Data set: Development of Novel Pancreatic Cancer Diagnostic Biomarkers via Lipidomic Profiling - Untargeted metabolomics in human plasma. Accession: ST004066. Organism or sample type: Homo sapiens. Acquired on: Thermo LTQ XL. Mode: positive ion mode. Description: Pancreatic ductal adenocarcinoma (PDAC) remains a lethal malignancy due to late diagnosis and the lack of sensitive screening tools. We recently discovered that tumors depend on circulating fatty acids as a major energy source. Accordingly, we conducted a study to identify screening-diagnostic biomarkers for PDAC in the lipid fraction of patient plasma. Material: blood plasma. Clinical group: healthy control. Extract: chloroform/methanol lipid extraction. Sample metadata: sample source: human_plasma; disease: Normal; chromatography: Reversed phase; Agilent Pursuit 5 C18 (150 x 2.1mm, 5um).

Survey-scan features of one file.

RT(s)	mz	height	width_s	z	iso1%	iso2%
563	195.035	3.2e5	251	-	-	-
563	272.293	1.7e5	5	-	-	-
564	259.189	2.1e6	522	1	16	-
564	199.168	1.7e5	19	-	-	-
565	104.114	1.8e5	12	-	-	-
571	369.350	3.6e5	29	-	-	-
571	391.282	2.8e5	49	-	-	-
571	276.215	2.1e5	22	-	-	-
572	688.599	2.8e5	26	-	-	-
583	115.014	2.3e5	15	-	-	-
587	276.216	1.8e5	6	-	-	-
602	270.314	2.3e6	27	-	-	-
602	536.574	5.1e5	12	-	-	-
606	271.317	4.3e5	26	-	-	-
617	286.309	6.6e6	21	1	19	-
624	495.567	2.0e5	17	-	-	-
628	815.696	2.1e5	4	-	-	-
633	494.563	6.1e5	36	-	-	-
649	158.963	2.3e5	26	-	-	-
649	391.282	2.2e5	5	-	-	-
668	391.282	2.1e5	13	-	-	-
677	369.350	3.5e5	24	-	-	-
699	391.282	2.3e5	13	-	-	-
701	157.061	2.1e5	9	-	-	-
706	100.998	1.9e5	6	-	-	-
714	226.950	3.6e5	98	-	-	-
714	158.963	2.8e5	62	-	-	-
718	522.558	5.6e5	12	-	-	-
718	544.540	2.4e5	5	-	-	-
722	258.278	7.4e5	99	-	-	-
728	369.350	2.3e5	7	-	-	-
733	282.174	1.9e5	12	-	-	-
733	209.051	9.2e5	411	-	-	-
733	391.282	2.1e5	4	-	-	-
734	367.334	1.9e5	5	-	-	-
743	309.202	1.9e5	6	-	-	-
753	155.103	2.1e5	7	-	-	-
754	367.334	7.2e5	14	-	-	-
766	309.202	2.1e5	3	-	-	-
773	90.976	2.1e5	5	-	-	-
779	282.174	2.2e5	6	-	-	-
782	90.976	2.3e5	10	-	-	-
784	100.998	2.6e5	67	-	-	-
786	690.616	3.3e5	29	-	-	-
786	695.571	2.9e5	28	-	-	-
795	282.174	2.1e5	5	-	-	-
797	90.976	3.1e5	36	-	-	-
797	100.998	2.4e5	35	-	-	-
798	195.035	2.2e5	8	-	-	-
804	157.061	2.7e5	98	-	-	-
809	195.035	2.3e5	15	-	-	-
822	157.061	2.5e5	17	-	-	-
826	369.350	6.7e5	36	-	-	-
835	645.555	2.5e5	23	-	-	-
842	157.061	2.3e5	3	-	-	-
853	533.524	1.4e6	12	1	32	-
853	550.589	4.6e5	14	-	-	-
853	90.976	2.8e5	46	-	-	-
853	260.192	2.7e5	180	-	-	-
864	157.061	2.5e5	20	-	-	-
864	100.998	2.3e5	29	-	-	-
864	353.264	2.3e5	6	-	-	-
874	391.282	2.3e5	8	-	-	-
874	282.174	2.0e5	8	-	-	-
886	90.976	2.0e5	7	-	-	-
890	100.998	2.3e5	8	-	-	-
890	666.615	3.5e5	70	-	-	-
895	157.061	2.3e5	17	-	-	-
905	369.350	8.6e5	47	1	30	-
928	195.035	2.2e5	41	-	-	-
933	157.061	2.5e5	37	-	-	-
935	671.571	3.6e5	75	-	-	-
943	90.976	3.0e5	54	-	-	-
948	282.174	2.1e5	11	-	-	-
951	157.061	2.9e5	89	-	-	-
953	185.092	9.6e5	418	-	-	-
953	143.045	6.3e5	462	-	-	-
956	100.998	2.5e5	134	-	-	-
962	391.282	1.9e5	5	-	-	-
963	115.014	3.5e5	406	-	-	-
984	282.174	1.9e5	5	-	-	-
989	391.282	1.9e5	5	-	-	-
997	90.976	2.3e5	21	-	-	-
999	282.174	1.9e5	4	-	-	-
1014	522.595	2.5e5	25	-	-	-
1014	282.174	1.9e5	12	-	-	-
1014	309.202	1.8e5	3	-	-	-
1030	522.595	2.3e5	2	-	-	-
1035	438.501	5.7e5	19	-	-	-
1040	195.035	6.4e5	18	-	-	-
1052	226.950	4.4e6	15	-	-	-
1052	158.963	3.6e6	14	-	-	-
1052	294.937	9.9e5	14	-	-	-
1052	362.925	7.3e5	15	-	-	-
1053	83.046	4.1e6	9	-	-	-
1053	90.976	3.1e6	14	-	-	-
1054	155.103	1.5e6	18	-	-	-
1057	157.083	1.2e6	39	-	-	-
1057	171.098	4.2e5	5	-	-	-
1061	220.933	5.0e5	4	-	-	-
